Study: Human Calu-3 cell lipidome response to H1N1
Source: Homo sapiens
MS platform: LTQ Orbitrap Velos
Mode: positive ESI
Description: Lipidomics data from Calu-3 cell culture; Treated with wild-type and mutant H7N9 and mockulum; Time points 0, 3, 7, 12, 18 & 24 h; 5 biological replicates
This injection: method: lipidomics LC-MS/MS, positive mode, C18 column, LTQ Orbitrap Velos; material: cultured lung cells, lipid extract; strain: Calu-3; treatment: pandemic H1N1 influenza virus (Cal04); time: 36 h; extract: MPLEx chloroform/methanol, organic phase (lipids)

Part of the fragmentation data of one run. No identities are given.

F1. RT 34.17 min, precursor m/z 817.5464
{"mz_array": [184.0538,218.9985,457.0997,459.2149,479.2351,481.1474,576.3838,632.3164,688.3944,799.6893], "intensity_array": [5,6,6,12,16,9,49,100,19,15]}

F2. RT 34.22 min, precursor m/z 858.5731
{"mz_array": [184.0787,506.2285,598.5491,640.4644,771.6272,773.6676,799.6747,822.5409,840.7028,841.5543], "intensity_array": [100,15,16,13,47,21,36,20,52,24]}

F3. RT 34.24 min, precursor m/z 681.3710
{"mz_array": [184.1201,501.7496,596.0685,607.4208,621.6128,622.5741,623.5716,637.4890,663.5472,672.5723], "intensity_array": [40,30,47,32,49,31,28,55,100,71]}

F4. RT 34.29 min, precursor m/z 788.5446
{"mz_array": [183.9897,503.2772,603.5867,646.5374,647.5438,690.5275,727.1346,729.6644,770.6346,771.5883], "intensity_array": [100,9,90,11,17,19,13,16,72,13]}

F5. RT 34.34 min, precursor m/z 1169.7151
{"mz_array": [768.7139,814.6305,986.2910,1046.9661,1062.5303,1106.7300,1109.7225,1142.7285,1152.9225,1153.7247], "intensity_array": [33,37,47,14,15,14,100,31,39,17]}

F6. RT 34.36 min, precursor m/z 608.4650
{"mz_array": [184.1199,513.6036,547.3125,548.1703,552.2903,570.0352,590.4028,592.2614,599.5886,608.4602], "intensity_array": [23,3,73,8,8,4,13,5,8,100]}

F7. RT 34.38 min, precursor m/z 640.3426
{"mz_array": [311.0516,538.1737,558.0985,568.3475,582.5383,584.3363,596.1719,621.7662,622.4881,623.4567], "intensity_array": [25,32,26,35,98,89,100,44,32,41]}

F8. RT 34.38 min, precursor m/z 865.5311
{"mz_array": [183.1361,184.0732,219.1741,224.8299,282.1097,336.0677,366.1654,472.0521,671.7924,786.6360], "intensity_array": [5,14,100,4,7,13,17,6,4,4]}

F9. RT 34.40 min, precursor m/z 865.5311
{"mz_array": [683.2826,719.4983,746.5691,780.5687,802.3774,805.4968,806.6927,821.3861,848.6393,856.4745], "intensity_array": [32,67,100,65,81,32,31,42,39,71]}

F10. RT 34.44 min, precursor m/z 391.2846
{"mz_array": [113.1225,148.9421,167.0447,260.9644,279.1135,373.3062,374.2173], "intensity_array": [35,80,17,24,100,6,3]}

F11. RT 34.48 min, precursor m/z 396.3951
{"mz_array": [157.1932,223.0341,226.2653,251.2169,284.2309,307.2867,315.2939,342.2914,368.2090,378.2189], "intensity_array": [13,100,11,13,18,19,12,16,22,41]}

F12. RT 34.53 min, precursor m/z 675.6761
{"mz_array": [184.0732,481.4049,494.2865,577.6820,590.3085,615.3654,617.2594,632.5228,657.3987,658.5857], "intensity_array": [28,30,27,39,30,77,35,28,100,94]}

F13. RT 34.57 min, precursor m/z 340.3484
{"mz_array": [213.1061,227.2273,256.2947,284.2314,303.3166,304.2160,305.2947,322.2833,323.2819], "intensity_array": [2,2,3,3,4,2,45,6,100]}

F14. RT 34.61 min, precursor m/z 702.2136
{"mz_array": [133.0858,179.1068,184.0727,219.1739,220.0962,260.1662,306.1068,339.2881,346.1749,521.2970], "intensity_array": [17,14,87,100,37,9,39,21,11,11]}

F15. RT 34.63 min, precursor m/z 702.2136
{"mz_array": [484.2602,604.1974,639.3127,641.6934,642.5264,657.8440,674.1224,683.4816,684.4446,692.8207], "intensity_array": [67,49,51,78,54,48,55,100,50,48]}

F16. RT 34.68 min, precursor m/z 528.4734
{"mz_array": [443.1577,468.3395,469.6646,470.4980,482.4615,498.2041,510.3365,511.3799,519.8824,528.4755], "intensity_array": [44,25,12,22,14,11,63,100,33,53]}

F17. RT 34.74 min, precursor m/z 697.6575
{"mz_array": [573.6467,577.5497,599.6171,611.5756,637.4272,638.4981,641.4164,655.4053,679.5462,680.6035], "intensity_array": [9,21,100,9,8,7,9,15,42,31]}

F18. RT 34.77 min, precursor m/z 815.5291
{"mz_array": [184.1298,459.1890,461.3439,462.3332,463.2436,464.1825,477.2429,756.5464,797.6149,798.5320], "intensity_array": [17,98,51,12,100,14,18,14,41,10]}

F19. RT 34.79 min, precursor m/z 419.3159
{"mz_array": [85.1060,113.0620,127.0542,141.0470,148.9237,261.0296,275.0378,279.0839,289.0961,293.1102], "intensity_array": [11,8,55,11,4,20,100,4,18,19]}

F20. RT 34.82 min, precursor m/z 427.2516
{"mz_array": [129.0174,178.9616,247.0096,261.0508,263.0175,269.1871,287.2022,329.1135,343.1736,409.4005], "intensity_array": [14,38,58,63,4,100,25,69,4,6]}

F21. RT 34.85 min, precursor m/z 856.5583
{"mz_array": [184.0524,282.9913,457.7460,572.4094,595.6257,769.5399,770.5154,771.4076,838.1531,839.7465], "intensity_array": [65,26,21,25,27,100,21,26,18,23]}

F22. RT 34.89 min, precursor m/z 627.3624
{"mz_array": [325.2498,341.3452,427.2011,453.4169,505.1932,542.1235,549.2917,566.3208,609.5758,618.9478], "intensity_array": [16,100,14,14,74,14,28,14,46,14]}

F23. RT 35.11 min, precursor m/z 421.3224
{"mz_array": [128.0804,262.2181,276.1605,277.1366,291.2326,294.1615,295.1656,361.3098,403.2907,404.3574], "intensity_array": [33,17,51,78,16,20,28,31,100,40]}

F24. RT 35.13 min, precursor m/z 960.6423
{"mz_array": [656.5570,759.6864,811.4607,840.5306,873.4453,874.5454,875.6555,902.6401,942.6326,943.5934], "intensity_array": [33,28,37,77,55,41,100,53,43,70]}

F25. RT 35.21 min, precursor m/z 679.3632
{"mz_array": [184.0914,373.2644,561.4127,611.8206,618.9214,621.6923,628.6992,660.4406,661.5774,662.5660], "intensity_array": [11,18,9,14,18,19,9,13,100,81]}

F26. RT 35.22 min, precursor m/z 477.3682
{"mz_array": [233.0557,313.2641,323.3381,347.0050,391.9993,417.1110,445.3152,458.7773,459.4485,460.3304], "intensity_array": [23,20,16,16,60,41,22,51,100,99]}

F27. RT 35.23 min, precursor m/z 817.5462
{"mz_array": [120.9652,184.0728,283.0191,313.2748,407.2569,433.3110,505.2343,748.7622,766.0121,812.5228], "intensity_array": [12,100,8,16,13,7,12,7,8,8]}

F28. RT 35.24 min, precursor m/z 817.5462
{"mz_array": [184.0177,282.9445,433.1699,459.2179,479.2418,505.3272,632.5658,729.6464,732.2275,799.5023], "intensity_array": [28,13,42,23,22,100,18,12,13,83]}

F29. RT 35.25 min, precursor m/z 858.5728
{"mz_array": [184.0484,598.4999,673.7240,712.1246,798.6582,799.6542,815.2006,840.6387,841.5532,849.9342], "intensity_array": [100,18,25,23,14,18,28,45,18,14]}

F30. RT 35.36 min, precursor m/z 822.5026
{"mz_array": [386.1304,604.3242,763.5593,804.5322,822.5127], "intensity_array": [29,100,5,2,63]}

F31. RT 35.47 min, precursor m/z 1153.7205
{"mz_array": [870.3551,881.6792,944.1219,1045.7933,1104.6586,1110.5839,1124.3567,1135.2339,1135.9645,1136.9202], "intensity_array": [82,35,100,52,51,40,46,47,42,68]}

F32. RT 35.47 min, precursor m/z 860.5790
{"mz_array": [184.0728,252.2671,264.2680,282.2782,372.0382,518.4911,520.5115,583.8665,721.7542,773.5052], "intensity_array": [100,18,68,8,6,11,9,6,6,9]}

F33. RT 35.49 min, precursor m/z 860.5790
{"mz_array": [264.2347,518.5245,536.4944,675.5359,677.3480,773.6355,780.5712,842.4794,843.4320,851.1442], "intensity_array": [26,98,100,33,21,65,20,72,27,22]}

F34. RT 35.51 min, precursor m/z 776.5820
{"mz_array": [184.0429,591.6453,635.5421,702.2997,715.3698,716.3317,733.7437,745.6191,758.6198,759.8557], "intensity_array": [84,6,4,4,7,9,7,6,100,5]}

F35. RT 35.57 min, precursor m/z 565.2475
{"mz_array": [171.0794,335.2507,424.4099,453.1593,479.1423,509.2214,535.3185,546.5100,547.5105,548.4254], "intensity_array": [4,3,3,7,3,100,8,4,17,5]}

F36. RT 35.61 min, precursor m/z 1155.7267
{"mz_array": [736.2336,765.6599,915.1440,944.7706,1095.4878,1099.5165,1100.2390,1114.0973,1139.1066,1155.7133], "intensity_array": [6,14,7,5,4,100,8,5,7,22]}

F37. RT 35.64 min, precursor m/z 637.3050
{"mz_array": [184.0729,210.1851,282.2060,311.2942,337.0232,393.0851,469.1161,525.1788,581.2415,637.3040], "intensity_array": [6,4,8,15,19,33,9,53,100,55]}

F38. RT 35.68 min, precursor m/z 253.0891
{"mz_array": [169.0643,175.0052,177.0549,193.0721,195.0483,207.1549,211.0211,217.1627,235.2273,236.2234], "intensity_array": [10,15,18,59,88,8,90,13,100,11]}

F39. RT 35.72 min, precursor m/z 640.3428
{"mz_array": [359.1166,551.6627,555.3694,582.2197,583.5521,584.2938,596.4171,616.1392,622.4326,630.7975], "intensity_array": [36,41,48,57,51,100,39,42,63,37]}

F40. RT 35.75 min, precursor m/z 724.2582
{"mz_array": [146.9809,184.0729,185.0775,683.2305], "intensity_array": [3,20,2,100]}

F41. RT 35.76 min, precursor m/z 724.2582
{"mz_array": [497.2404,600.2007,625.6011,626.6180,662.5946,663.7220,681.4331,683.2241,705.4590,706.5265], "intensity_array": [11,16,66,12,9,18,14,57,11,100]}

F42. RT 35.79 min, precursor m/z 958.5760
{"mz_array": [614.5515,775.8193,782.5811,784.5706,838.6416,855.3315,860.7463,871.6691,923.7048,940.4183], "intensity_array": [43,42,40,39,100,40,40,85,40,76]}

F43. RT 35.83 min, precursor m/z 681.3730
{"mz_array": [268.9212,359.3290,413.0436,581.4667,617.9678,627.0195,645.4517,651.9470,662.8312,664.2319], "intensity_array": [29,47,40,29,32,33,68,100,90,87]}

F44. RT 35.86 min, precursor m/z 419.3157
{"mz_array": [85.1186,113.0781,127.0883,141.0970,149.0049,261.0966,275.0905,289.0817,293.1440,307.1720], "intensity_array": [7,7,44,9,10,19,100,20,14,4]}

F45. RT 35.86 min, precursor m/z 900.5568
{"mz_array": [184.0730,286.9901,300.9418,448.7558,636.3776,646.1097,689.3154,708.6019,815.4695,842.4080], "intensity_array": [100,21,10,9,9,9,9,9,26,9]}

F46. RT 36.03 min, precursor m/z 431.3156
{"mz_array": [98.9841,208.9526,210.9496,318.9214,320.9182], "intensity_array": [100,37,18,3,7]}

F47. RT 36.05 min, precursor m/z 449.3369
{"mz_array": [124.0537,265.0725,346.8655,358.8926,360.8962,367.3354,370.9877,393.0875,409.7867,419.7830], "intensity_array": [16,16,29,28,48,15,16,20,100,22]}

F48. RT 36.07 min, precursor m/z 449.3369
{"mz_array": [346.8611,365.0171,389.1609,390.0903,391.1283,393.1173,393.7298,413.2827,431.4698,432.2247], "intensity_array": [23,10,51,10,10,68,10,8,100,19]}

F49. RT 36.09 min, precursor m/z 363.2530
{"mz_array": [109.1014,149.0231,251.0470,283.6885,290.8276,307.1089,319.2198,322.8515,332.8417,345.2172], "intensity_array": [16,100,9,7,8,16,7,42,8,9]}

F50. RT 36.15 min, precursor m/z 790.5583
{"mz_array": [124.9997,158.9701,184.0729,185.0766,193.9739,198.9734,585.9247,618.2068,694.5372], "intensity_array": [3,2,100,8,3,21,3,3,3]}

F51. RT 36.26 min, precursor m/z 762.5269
{"mz_array": [184.0339,339.3048,424.3181,524.6107,577.6115,621.6233,664.5966,719.6104,744.5814,745.6124], "intensity_array": [82,8,9,8,100,17,8,8,37,10]}

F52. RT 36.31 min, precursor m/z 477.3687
{"mz_array": [281.1625,365.2682,392.2375,393.3141,417.3591,434.4864,441.3528,459.2570,460.3590,468.4990], "intensity_array": [17,19,17,22,31,23,18,100,53,16]}

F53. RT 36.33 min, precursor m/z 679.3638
{"mz_array": [184.0907,441.4564,581.4595,620.1179,621.4992,633.3133,658.3571,660.5475,661.5557,662.4772], "intensity_array": [26,18,16,24,13,13,12,13,100,99]}

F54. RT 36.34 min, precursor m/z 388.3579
{"mz_array": [105.1012,122.0490,370.1484,371.2283,388.3609], "intensity_array": [10,25,1,2,100]}

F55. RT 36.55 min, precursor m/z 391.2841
{"mz_array": [71.0919,113.1032,148.9869,166.9351,261.0244,279.0935,373.2550], "intensity_array": [7,24,74,15,25,100,3]}

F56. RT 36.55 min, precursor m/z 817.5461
{"mz_array": [184.0728,185.0767,195.0022,212.0700,313.2735,380.2453,407.2553,433.2327,505.2305,613.7314], "intensity_array": [100,12,26,5,10,13,6,13,18,5]}

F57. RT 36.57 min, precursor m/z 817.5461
{"mz_array": [380.2614,433.3282,505.2984,623.7688,645.6554,688.3490,758.6414,761.6108,799.6718,800.6062], "intensity_array": [26,33,100,18,57,20,17,26,74,17]}

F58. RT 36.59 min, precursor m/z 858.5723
{"mz_array": [184.0884,503.2300,673.7313,771.5819,773.4041,799.6401,800.6395,837.7006,840.6282,841.5366], "intensity_array": [100,33,21,45,38,60,22,24,80,77]}

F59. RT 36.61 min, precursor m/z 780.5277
{"mz_array": [184.0612,562.3674,597.5909,639.6553,682.5167,720.6182,721.4943,724.5114,762.6058,780.5162], "intensity_array": [29,10,7,16,11,40,100,10,31,66]}

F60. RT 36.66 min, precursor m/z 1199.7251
{"mz_array": [627.2543,865.6941,882.5242,969.4620,1038.3743,1114.3190,1119.2258,1133.6359,1140.4149,1181.5938], "intensity_array": [54,54,45,48,74,58,62,73,100,89]}
